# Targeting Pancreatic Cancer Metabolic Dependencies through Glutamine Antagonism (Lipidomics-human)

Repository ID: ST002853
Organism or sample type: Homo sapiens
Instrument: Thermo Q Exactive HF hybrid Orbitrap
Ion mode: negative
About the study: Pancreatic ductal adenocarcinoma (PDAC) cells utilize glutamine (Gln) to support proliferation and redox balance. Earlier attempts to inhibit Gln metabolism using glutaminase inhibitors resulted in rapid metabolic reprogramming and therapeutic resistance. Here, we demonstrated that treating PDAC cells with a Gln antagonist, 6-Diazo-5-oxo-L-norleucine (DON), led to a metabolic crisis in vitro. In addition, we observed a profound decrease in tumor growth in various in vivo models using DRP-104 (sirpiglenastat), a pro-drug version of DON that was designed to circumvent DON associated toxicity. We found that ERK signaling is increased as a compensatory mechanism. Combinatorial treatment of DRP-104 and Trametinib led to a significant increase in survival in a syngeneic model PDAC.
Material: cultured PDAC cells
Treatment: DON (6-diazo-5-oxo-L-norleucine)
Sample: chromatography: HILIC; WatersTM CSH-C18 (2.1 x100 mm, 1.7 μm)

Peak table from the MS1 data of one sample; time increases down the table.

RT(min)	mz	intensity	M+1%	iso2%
0.13	145.0612	3.5e4	-	-
0.13	77.7215	3.5e4	-	-
0.13	297.2420	3.4e4	-	-
0.13	121.5171	3.4e4	-	-
0.13	118.0493	3.3e4	-	-
0.13	100.0389	3.3e4	-	-
0.13	127.0499	3.3e4	-	-
0.13	77.7659	3.3e4	-	-
0.13	99.0073	3.3e4	-	-
0.13	206.0455	3.2e4	-	-
0.13	77.7537	3.0e4	-	-
0.13	121.4561	2.7e4	-	-
0.13	121.5004	2.7e4	-	-
0.13	111.0076	2.6e4	-	-
0.13	77.7092	2.5e4	-	-
0.13	137.1028	2.4e4	-	-
0.13	121.5051	2.4e4	-	-
0.13	220.1565	2.3e4	-	-
0.13	77.7294	2.3e4	-	-
0.13	77.7596	2.3e4	-	-
0.13	77.7688	2.3e4	-	-
0.13	113.0229	2.2e4	-	-
0.13	77.7515	2.2e4	-	-
0.13	93.4823	2.1e4	-	-
0.13	77.7885	2.1e4	-	-
0.13	113.0342	2.1e4	-	-
0.13	77.7487	2.1e4	-	-
0.13	77.7339	2.1e4	-	-
0.13	77.7769	2.0e4	-	-
0.15	239.0585	8.2e4	-	-
0.15	94.0285	8.2e4	-	-
0.15	199.1691	7.8e4	-	-
0.15	111.0187	6.5e4	-	-
0.15	171.1019	5.7e4	-	-
0.15	205.1589	5.7e4	-	-
0.15	74.0236	5.3e4	-	-
0.15	130.0859	5.1e4	-	-
0.15	223.0272	4.6e4	-	-
0.15	247.1692	4.3e4	-	-
0.15	165.9780	4.3e4	-	-
